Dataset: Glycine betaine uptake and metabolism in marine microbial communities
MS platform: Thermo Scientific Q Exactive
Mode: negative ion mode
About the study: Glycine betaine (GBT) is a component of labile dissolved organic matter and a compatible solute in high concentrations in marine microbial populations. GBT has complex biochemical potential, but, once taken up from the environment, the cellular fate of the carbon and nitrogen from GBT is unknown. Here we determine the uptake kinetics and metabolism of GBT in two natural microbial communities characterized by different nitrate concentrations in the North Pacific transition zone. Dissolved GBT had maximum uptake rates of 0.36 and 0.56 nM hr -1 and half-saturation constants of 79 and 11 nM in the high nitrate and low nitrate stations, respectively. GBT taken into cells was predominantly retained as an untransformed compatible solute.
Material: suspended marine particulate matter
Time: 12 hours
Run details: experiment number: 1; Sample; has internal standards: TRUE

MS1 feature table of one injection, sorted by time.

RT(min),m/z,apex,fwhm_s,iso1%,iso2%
9.10,173.081,1.9e5,16,-,-
9.12,60.979,6.8e4,24,-,-
9.12,284.268,4.5e4,22,-,-
9.13,217.108,1.3e5,10,-,-
9.13,205.159,4.8e4,20,-,-
9.13,131.998,2.5e4,11,-,-
9.15,61.001,3.9e5,3,-,-
9.15,107.037,4.8e4,11,-,-
9.15,355.984,4.4e4,7,-,-
9.16,60.967,5.8e5,6,-,-
9.16,112.998,3.1e5,89,-,-
9.16,112.984,1.1e5,36,-,-
9.16,133.059,4.7e4,12,-,-
9.16,318.911,4.4e4,10,-,-
9.18,98.973,1.2e5,68,-,-
9.18,259.936,4.8e4,9,-,-
9.18,210.059,4.1e4,17,-,-
9.18,138.066,4.1e4,4,-,-
9.20,60.967,7.4e5,6,-,-
9.20,411.983,4.5e4,6,-,-
9.20,252.973,3.5e4,16,-,-
9.20,104.024,2.9e4,7,-,-
9.21,127.075,2.0e5,14,-,-
9.21,460.992,6.6e4,23,-,-
9.21,250.049,4.3e4,17,-,-
9.21,124.121,3.9e4,15,-,-
9.21,325.184,3.5e4,7,-,-
9.21,88.039,3.2e4,13,-,-
9.23,407.989,3.4e4,8,-,-
9.23,165.077,3.3e4,7,-,-
9.24,171.065,5.2e5,14,9,-
9.24,146.035,5.0e4,12,-,-
9.24,190.073,4.7e4,6,-,-
9.24,357.981,4.7e4,19,-,-
9.24,213.072,4.4e4,7,-,-
9.24,200.093,4.1e4,16,-,-
9.24,185.010,4.0e4,18,-,-
9.26,462.989,8.1e4,21,-,-
9.26,116.024,6.9e4,20,-,-
9.26,216.089,5.0e4,13,-,-
9.26,160.051,4.1e4,11,-,-
9.26,123.019,4.0e4,17,-,-
9.26,105.018,3.8e4,11,-,-
9.26,412.147,3.0e4,6,-,-
9.27,80.024,5.7e4,19,-,-
9.27,69.008,5.6e4,18,-,-
9.27,176.825,5.5e4,21,-,-
9.27,125.899,3.9e4,24,-,-
9.27,188.057,3.2e4,17,-,-
9.29,60.869,1.8e5,9,-,-
9.29,305.976,6.5e4,19,-,-
9.29,311.169,3.9e4,17,-,-
9.29,515.992,3.8e4,19,-,-
9.29,140.045,3.1e4,6,-,-
9.30,216.098,8.9e4,17,-,-
9.32,177.040,2.9e4,9,-,-
9.32,125.096,2.6e4,7,-,-
9.34,187.097,5.7e5,11,10,-
9.34,60.967,4.8e5,6,-,-
9.34,197.972,3.3e5,25,-,-
9.34,74.939,3.1e5,36,-,-
9.34,330.481,8.8e4,16,-,-
9.34,93.044,7.7e4,8,-,-
9.34,328.484,7.6e4,21,-,-
9.34,355.984,4.9e4,10,-,-
9.34,110.916,4.1e4,17,-,-
9.34,172.957,2.6e4,7,-,-
9.35,162.838,1.6e5,15,-,-
9.35,112.014,2.4e4,8,-,-
9.37,244.082,4.4e5,14,15,-
9.37,96.921,1.6e5,6,-,-
9.37,199.970,8.0e4,20,-,-
9.37,178.949,4.1e4,14,-,-
9.37,168.033,3.0e4,7,-,-
9.38,246.982,9.5e4,21,-,-
9.38,354.986,8.7e4,23,-,-
9.38,331.480,4.9e4,15,-,-
9.38,411.983,4.5e4,5,-,-
9.38,176.952,2.9e4,5,-,-
9.40,89.968,3.2e5,22,-,-
9.40,123.948,1.6e5,21,-,-
9.40,125.945,1.4e5,28,-,-
9.40,106.921,1.0e5,19,-,-
9.40,164.835,4.6e4,9,-,-
9.41,142.972,6.1e5,23,-,-
9.41,195.975,5.8e5,26,-,-
9.41,140.975,5.7e5,25,-,-
9.41,87.971,5.1e5,21,-,-
9.41,193.978,4.5e5,26,-,-
9.41,134.035,2.5e5,5,-,-
9.41,144.969,2.2e5,24,-,-
9.41,93.008,1.3e5,4,-,-
9.41,65.997,1.1e5,3,-,-
9.41,99.019,1.0e5,8,-,-
9.41,179.034,9.6e4,15,-,-
9.41,250.976,9.5e4,35,-,-
9.41,172.027,8.6e4,22,-,-
9.41,409.986,8.2e4,5,-,-
9.41,69.008,6.4e4,4,-,-
9.41,183.067,6.1e4,6,-,-
